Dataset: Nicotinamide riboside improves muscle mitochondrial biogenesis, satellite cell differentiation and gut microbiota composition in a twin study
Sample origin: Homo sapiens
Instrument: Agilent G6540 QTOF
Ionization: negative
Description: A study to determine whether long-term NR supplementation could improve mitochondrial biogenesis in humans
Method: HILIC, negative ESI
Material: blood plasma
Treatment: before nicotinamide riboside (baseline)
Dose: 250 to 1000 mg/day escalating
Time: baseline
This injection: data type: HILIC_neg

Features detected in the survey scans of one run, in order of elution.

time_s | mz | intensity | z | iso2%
313 | 240.993 | 1.1e3 | - | -
313 | 586.997 | 1.1e3 | - | -
313 | 322.994 | 1.0e3 | - | -
313 | 608.999 | 9.6e2 | - | -
313 | 567.000 | 8.5e2 | - | -
314 | 378.996 | 1.0e3 | - | -
314 | 212.995 | 9.9e2 | - | -
314 | 644.997 | 9.2e2 | - | -
315 | 484.996 | 1.2e3 | - | -
315 | 631.001 | 1.0e3 | - | -
315 | 468.995 | 1.0e3 | - | -
315 | 599.003 | 9.9e2 | - | -
315 | 414.996 | 9.5e2 | - | -
315 | 564.998 | 9.3e2 | - | -
315 | 663.000 | 9.2e2 | - | -
315 | 286.991 | 9.1e2 | - | -
315 | 330.986 | 9.1e2 | - | -
315 | 709.001 | 9.1e2 | - | -
315 | 496.993 | 8.9e2 | - | -
315 | 534.999 | 8.9e2 | - | -
315 | 248.055 | 8.8e2 | - | -
315 | 316.987 | 8.8e2 | - | -
315 | 629.001 | 8.4e2 | - | -
315 | 447.002 | 8.3e2 | - | -
315 | 450.996 | 1.2e3 | - | -
315 | 500.996 | 1.1e3 | - | -
315 | 585.000 | 1.1e3 | - | -
315 | 555.000 | 1.0e3 | - | -
315 | 1033.989 | 1.0e3 | - | -
315 | 448.998 | 9.4e2 | - | -
315 | 518.997 | 9.4e2 | - | -
315 | 697.004 | 8.6e2 | - | -
315 | 603.000 | 8.3e2 | - | -
316 | 350.989 | 1.1e3 | - | -
316 | 372.999 | 1.0e3 | - | -
316 | 435.000 | 9.4e2 | - | -
316 | 312.993 | 9.3e2 | - | -
316 | 482.993 | 8.9e2 | - | -
316 | 594.987 | 8.7e2 | - | -
316 | 486.998 | 8.7e2 | - | -
316 | 749.003 | 8.6e2 | - | -
316 | 747.004 | 8.6e2 | - | -
316 | 807.003 | 8.4e2 | - | -
317 | 444.990 | 1.3e3 | - | -
317 | 647.001 | 1.1e3 | - | -
317 | 552.996 | 1.0e3 | - | -
317 | 342.985 | 8.7e2 | - | -
317 | 792.991 | 8.3e2 | - | -
317 | 292.987 | 1.3e3 | - | -
317 | 504.998 | 1.1e3 | - | -
317 | 295.055 | 1.1e3 | - | -
317 | 470.994 | 1.0e3 | - | -
317 | 396.994 | 1.0e3 | - | -
317 | 476.996 | 1.0e3 | - | -
317 | 737.010 | 9.7e2 | - | -
317 | 473.002 | 9.6e2 | - | -
317 | 681.006 | 9.4e2 | - | -
317 | 572.994 | 9.0e2 | - | -
317 | 656.997 | 8.7e2 | - | -
317 | 510.995 | 8.3e2 | - | -
317 | 694.988 | 8.3e2 | - | -
318 | 418.995 | 1.2e3 | - | -
318 | 415.001 | 9.6e2 | - | -
318 | 149.045 | 9.6e2 | - | -
318 | 438.993 | 9.4e2 | - | -
318 | 611.002 | 9.2e2 | - | -
318 | 388.991 | 9.1e2 | - | -
318 | 314.992 | 9.0e2 | - | -
318 | 684.998 | 8.8e2 | - | -
318 | 498.996 | 8.8e2 | - | -
318 | 398.999 | 8.7e2 | - | -
318 | 404.987 | 8.3e2 | - | -
318 | 118.993 | 1.1e3 | - | -
318 | 280.985 | 1.0e3 | - | -
318 | 274.994 | 1.0e3 | - | -
318 | 514.995 | 8.7e2 | - | -
318 | 835.005 | 8.7e2 | - | -
318 | 584.997 | 8.4e2 | - | -
319 | 356.996 | 1.2e3 | - | -
319 | 590.994 | 1.2e3 | - | -
319 | 71.014 | 1.2e3 | - | -
319 | 490.995 | 1.1e3 | - | -
319 | 250.995 | 1.1e3 | - | -
319 | 730.996 | 9.8e2 | - | -
319 | 61.988 | 9.8e2 | - | -
319 | 622.995 | 9.6e2 | - | -
319 | 665.002 | 9.3e2 | - | -
319 | 352.992 | 8.5e2 | - | -
320 | 259.001 | 1.1e3 | - | -
320 | 131.035 | 1.0e3 | - | -
320 | 354.995 | 9.5e2 | - | -
320 | 392.990 | 8.5e2 | - | -
320 | 312.988 | 8.3e2 | - | -
320 | 218.988 | 1.2e3 | - | -
320 | 180.983 | 1.2e3 | - | -
320 | 479.000 | 1.0e3 | - | -
320 | 320.995 | 9.0e2 | - | -
320 | 424.990 | 9.0e2 | - | -
320 | 350.996 | 8.6e2 | - | -
320 | 512.998 | 8.6e2 | - | -
321 | 336.990 | 1.3e3 | - | -
321 | 440.997 | 1.3e3 | - | -
321 | 420.996 | 1.2e3 | - | -
321 | 651.003 | 1.1e3 | - | -
321 | 384.998 | 9.8e2 | - | -
321 | 254.990 | 9.8e2 | - | -
321 | 484.993 | 9.6e2 | - | -
321 | 343.046 | 9.5e2 | - | -
321 | 606.999 | 8.6e2 | - | -
321 | 791.011 | 8.3e2 | - | -
321 | 526.991 | 8.3e2 | - | -
321 | 285.082 | 1.2e3 | - | -
321 | 465.001 | 1.0e3 | - | -
321 | 380.986 | 9.8e2 | - | -
321 | 306.995 | 9.3e2 | - | -
321 | 597.000 | 9.0e2 | - | -
321 | 332.998 | 8.6e2 | - | -
322 | 386.990 | 1.0e3 | - | -
322 | 588.998 | 9.7e2 | - | -
322 | 463.002 | 8.8e2 | - | -
322 | 542.996 | 8.7e2 | - | -
323 | 374.994 | 1.0e3 | - | -
323 | 295.053 | 9.5e2 | - | -
323 | 687.006 | 9.3e2 | - | -
323 | 502.996 | 8.8e2 | - | -
323 | 240.990 | 8.6e2 | - | -
323 | 474.992 | 8.5e2 | - | -
323 | 289.000 | 8.4e2 | - | -
323 | 468.992 | 8.4e2 | - | -
323 | 572.998 | 1.0e3 | - | -
323 | 466.994 | 1.0e3 | - | -
323 | 354.985 | 9.8e2 | - | -
323 | 312.993 | 9.3e2 | - | -
323 | 558.993 | 8.7e2 | - | -
323 | 384.991 | 8.6e2 | - | -
324 | 416.999 | 1.2e3 | - | -
324 | 400.996 | 1.1e3 | - | -
324 | 498.999 | 9.6e2 | - | -
324 | 480.992 | 9.4e2 | - | -
324 | 678.999 | 9.1e2 | - | -
324 | 440.991 | 1.0e3 | - | -
324 | 587.010 | 9.5e2 | - | -
324 | 410.991 | 9.2e2 | - | -
324 | 429.001 | 8.9e2 | - | -
324 | 550.994 | 8.9e2 | - | -
324 | 430.995 | 8.3e2 | - | -
325 | 482.996 | 1.2e3 | - | -
325 | 432.996 | 1.0e3 | - | -
325 | 420.995 | 9.9e2 | - | -
325 | 258.998 | 9.9e2 | - | -
325 | 548.998 | 9.3e2 | - | -
325 | 338.998 | 9.3e2 | - | -
325 | 471.003 | 8.8e2 | - | -
325 | 680.999 | 8.4e2 | - | -
326 | 546.999 | 1.2e3 | - | -
326 | 348.994 | 9.6e2 | - | -
326 | 494.991 | 9.5e2 | - | -
326 | 614.997 | 9.4e2 | - | -
326 | 688.997 | 8.5e2 | - | -
326 | 192.991 | 8.4e2 | - | -
326 | 306.999 | 1.2e3 | - | -
326 | 341.002 | 1.2e3 | - | -
326 | 368.109 | 1.1e3 | - | -
326 | 307.082 | 1.1e3 | - | -
326 | 394.981 | 1.0e3 | - | -
326 | 544.965 | 1.0e3 | - | -
326 | 555.002 | 9.9e2 | - | -
326 | 176.998 | 9.6e2 | - | -
326 | 212.994 | 9.4e2 | - | -
326 | 262.990 | 8.9e2 | - | -
327 | 532.998 | 1.2e3 | - | -
327 | 600.999 | 1.1e3 | - | -
327 | 647.004 | 9.9e2 | - | -
328 | 362.988 | 9.1e2 | - | -
328 | 405.001 | 8.8e2 | - | -
328 | 623.003 | 8.4e2 | - | -
328 | 402.990 | 1.1e3 | - | -
328 | 452.993 | 9.9e2 | - | -
328 | 298.995 | 9.1e2 | - | -
329 | 578.999 | 8.9e2 | - | -
329 | 456.991 | 8.3e2 | - | -
331 | 338.997 | 1.3e3 | - | -
331 | 280.985 | 9.0e2 | - | -
331 | 480.998 | 8.9e2 | - | -
331 | 434.988 | 8.4e2 | - | -
331 | 486.995 | 8.7e2 | - | -
331 | 191.994 | 8.2e2 | - | -
332 | 344.980 | 9.2e2 | - | -
332 | 522.992 | 8.9e2 | - | -
332 | 576.999 | 8.6e2 | - | -
334 | 521.000 | 1.0e3 | - | -
334 | 336.995 | 9.3e2 | - | -
335 | 394.984 | 9.6e2 | - | -
337 | 292.987 | 8.4e2 | - | -
337 | 340.994 | 8.3e2 | - | -
337 | 384.935 | 1.2e3 | - | -
337 | 376.986 | 1.1e3 | - | -
337 | 356.995 | 9.0e2 | - | -
337 | 346.995 | 8.9e2 | - | -
338 | 316.948 | 1.3e3 | - | -
338 | 452.923 | 1.2e3 | - | -
338 | 376.989 | 9.2e2 | - | -
338 | 230.987 | 9.0e2 | - | -
339 | 453.002 | 1.1e3 | - | -
340 | 356.996 | 1.2e3 | - | -
340 | 458.991 | 9.4e2 | - | -
340 | 340.999 | 9.4e2 | - | -
341 | 416.992 | 1.1e3 | - | -
341 | 322.995 | 1.1e3 | - | -
341 | 396.992 | 9.0e2 | - | -
341 | 524.998 | 8.9e2 | - | -
341 | 388.997 | 8.6e2 | - | -
341 | 274.996 | 8.5e2 | - | -
341 | 540.991 | 8.3e2 | - | -
342 | 386.991 | 9.6e2 | - | -
342 | 492.999 | 9.3e2 | - | -
342 | 456.995 | 9.2e2 | - | -
342 | 687.000 | 8.6e2 | - | -
342 | 394.987 | 8.3e2 | - | -
343 | 514.997 | 1.1e3 | - | -
343 | 372.996 | 9.1e2 | - | -
343 | 544.996 | 8.6e2 | - | -
343 | 498.994 | 8.4e2 | - | -
343 | 324.994 | 1.1e3 | - | -
343 | 342.988 | 8.4e2 | - | -
344 | 494.988 | 1.0e3 | - | -
344 | 420.997 | 9.1e2 | - | -
345 | 494.999 | 9.1e2 | - | -
345 | 606.996 | 8.8e2 | - | -
345 | 572.994 | 8.7e2 | - | -
345 | 418.995 | 1.3e3 | - | -
345 | 472.997 | 9.2e2 | - | -
345 | 634.998 | 8.7e2 | - | -
346 | 490.997 | 1.1e3 | - | -
346 | 466.998 | 8.9e2 | - | -
346 | 666.995 | 8.9e2 | - | -
346 | 488.992 | 8.7e2 | - | -
346 | 318.983 | 8.4e2 | - | -
346 | 434.994 | 9.5e2 | - | -
346 | 523.001 | 8.7e2 | - | -
346 | 578.993 | 8.6e2 | - | -
346 | 594.997 | 8.4e2 | - | -
346 | 589.001 | 8.3e2 | - | -
347 | 390.999 | 1.3e3 | - | -
347 | 468.994 | 1.3e3 | - | -
347 | 268.986 | 1.2e3 | - | -
347 | 318.989 | 1.2e3 | - | -
347 | 352.988 | 1.1e3 | - | -
347 | 432.996 | 1.0e3 | - | -
347 | 547.004 | 8.6e2 | - | -
347 | 609.000 | 8.4e2 | - | -
348 | 230.989 | 1.2e3 | - | -
348 | 342.984 | 1.1e3 | - | -
348 | 561.003 | 1.1e3 | - | -
348 | 440.994 | 1.0e3 | - | -
348 | 302.992 | 9.4e2 | - | -
348 | 406.997 | 9.4e2 | - | -
348 | 697.004 | 9.2e2 | - | -
348 | 733.002 | 8.9e2 | - | -
348 | 555.000 | 8.9e2 | - | -
348 | 405.003 | 8.8e2 | - | -
348 | 764.999 | 8.6e2 | - | -
348 | 639.003 | 8.4e2 | - | -
348 | 224.997 | 8.2e2 | - | -
348 | 500.996 | 1.0e3 | - | -
348 | 556.995 | 9.7e2 | - | -
348 | 334.991 | 9.5e2 | - | -
348 | 336.995 | 9.4e2 | - | -
348 | 534.997 | 9.3e2 | - | -
348 | 370.996 | 9.3e2 | - | -
348 | 581.002 | 9.1e2 | - | -
348 | 502.995 | 8.5e2 | - | -
348 | 298.995 | 8.4e2 | - | -
349 | 436.992 | 1.2e3 | - | -
349 | 544.987 | 9.1e2 | - | -
350 | 378.999 | 9.0e2 | - | -
350 | 593.001 | 8.7e2 | - | -
350 | 604.997 | 9.7e2 | - | -
351 | 482.994 | 1.0e3 | - | -
351 | 426.991 | 9.3e2 | - | -
351 | 314.993 | 9.2e2 | - | -
351 | 388.991 | 9.1e2 | - | -
351 | 620.997 | 8.8e2 | - | -
351 | 382.994 | 1.1e3 | - | -
351 | 643.004 | 8.6e2 | - | -
351 | 543.005 | 8.5e2 | - | -
352 | 574.992 | 1.0e3 | - | -
353 | 368.985 | 9.9e2 | - | -
353 | 584.996 | 8.9e2 | - | -
353 | 530.993 | 8.4e2 | - | -
353 | 551.000 | 8.4e2 | - | -
353 | 300.993 | 1.2e3 | - | -
353 | 452.994 | 1.1e3 | - | -
353 | 336.992 | 1.0e3 | - | -
354 | 264.991 | 1.1e3 | - | -
354 | 454.992 | 8.6e2 | - | -
354 | 504.998 | 9.7e2 | - | -
354 | 226.997 | 9.2e2 | - | -
354 | 502.998 | 9.0e2 | - | -
355 | 256.987 | 8.4e2 | - | -
356 | 472.999 | 1.1e3 | - | -
356 | 400.996 | 1.0e3 | - | -
356 | 649.002 | 9.1e2 | - | -
356 | 372.999 | 9.1e2 | - | -
356 | 490.996 | 8.7e2 | - | -
356 | 318.987 | 1.1e3 | - | -
356 | 572.999 | 1.1e3 | - | -
356 | 531.001 | 1.0e3 | - | -
356 | 548.998 | 9.6e2 | - | -
357 | 616.999 | 9.4e2 | - | -
357 | 692.996 | 9.2e2 | - | -
357 | 383.001 | 8.6e2 | - | -
357 | 744.997 | 8.5e2 | - | -
357 | 484.997 | 8.4e2 | - | -
357 | 422.999 | 8.3e2 | - | -
357 | 499.000 | 8.2e2 | - | -
357 | 677.001 | 1.0e3 | - | -
357 | 366.994 | 9.6e2 | - | -
357 | 488.999 | 8.4e2 | - | -
358 | 314.991 | 1.1e3 | - | -
358 | 516.997 | 1.0e3 | - | -
358 | 450.994 | 1.0e3 | - | -
358 | 228.991 | 9.4e2 | - | -
358 | 186.104 | 8.9e2 | - | -
358 | 705.005 | 8.6e2 | - | -
359 | 406.991 | 1.1e3 | - | -
359 | 600.994 | 9.1e2 | - | -
359 | 614.994 | 8.7e2 | - | -
359 | 442.995 | 9.4e2 | - | -
359 | 368.989 | 9.0e2 | - | -
359 | 590.991 | 8.7e2 | - | -
360 | 259.000 | 9.4e2 | - | -
360 | 338.993 | 8.4e2 | - | -
361 | 292.988 | 9.3e2 | - | -
361 | 679.005 | 9.2e2 | - | -
361 | 630.996 | 8.4e2 | - | -
361 | 555.003 | 8.3e2 | - | -
361 | 645.005 | 8.3e2 | - | -
361 | 532.993 | 1.0e3 | - | -
361 | 697.004 | 9.3e2 | - | -
362 | 452.998 | 9.3e2 | - | -
362 | 358.995 | 1.3e3 | - | -
362 | 344.983 | 1.2e3 | - | -
362 | 583.002 | 8.9e2 | - | -
362 | 775.006 | 8.6e2 | - | -
362 | 584.999 | 8.5e2 | - | -
362 | 274.994 | 8.5e2 | - | -
363 | 202.995 | 1.1e3 | - | -
363 | 434.995 | 9.7e2 | - | -
363 | 352.988 | 8.9e2 | - | -
363 | 318.991 | 8.5e2 | - | -
364 | 376.990 | 1.1e3 | - | -
364 | 466.997 | 1.0e3 | - | -
364 | 490.995 | 9.8e2 | - | -
364 | 669.003 | 9.8e2 | - | -
364 | 424.989 | 9.3e2 | - | -
364 | 540.997 | 8.6e2 | - | -
364 | 486.997 | 9.4e2 | - | -
364 | 522.996 | 9.1e2 | - | -
364 | 552.995 | 9.0e2 | - | -
364 | 406.998 | 8.7e2 | - | -
364 | 546.998 | 8.6e2 | - | -
364 | 394.985 | 8.5e2 | - | -
364 | 494.990 | 8.5e2 | - | -
364 | 761.008 | 8.2e2 | - | -
365 | 226.995 | 1.1e3 | - | -
365 | 324.992 | 9.7e2 | - | -
366 | 368.995 | 1.2e3 | - | -
366 | 438.993 | 9.9e2 | - | -
367 | 768.999 | 8.5e2 | - | -
367 | 374.990 | 1.3e3 | - | -
367 | 418.990 | 9.8e2 | - | -
367 | 518.997 | 8.9e2 | - | -
367 | 392.992 | 8.7e2 | - | -
368 | 360.993 | 8.9e2 | - | -
368 | 659.003 | 8.8e2 | - | -
368 | 426.991 | 8.5e2 | - | -
368 | 737.003 | 8.3e2 | - | -
368 | 342.991 | 1.0e3 | - | -
368 | 406.992 | 8.5e2 | - | -
369 | 544.996 | 1.1e3 | - | -
369 | 356.998 | 9.5e2 | - | -
369 | 655.000 | 8.8e2 | - | -
369 | 588.996 | 8.5e2 | - | -
369 | 366.993 | 8.4e2 | - | -
369 | 609.000 | 8.2e2 | - | -
370 | 683.002 | 1.0e3 | - | -
370 | 578.995 | 8.3e2 | - | -
370 | 440.995 | 1.0e3 | - | -
370 | 536.999 | 8.9e2 | - | -
371 | 344.990 | 1.1e3 | - | -
371 | 354.988 | 9.3e2 | - | -
372 | 384.994 | 9.4e2 | - | -
372 | 639.000 | 8.9e2 | - | -
373 | 452.998 | 9.1e2 | - | -
373 | 538.995 | 8.6e2 | - | -
374 | 439.000 | 8.4e2 | - | -
375 | 410.995 | 8.4e2 | - | -
375 | 326.991 | 1.1e3 | - | -
375 | 348.994 | 1.0e3 | - | -
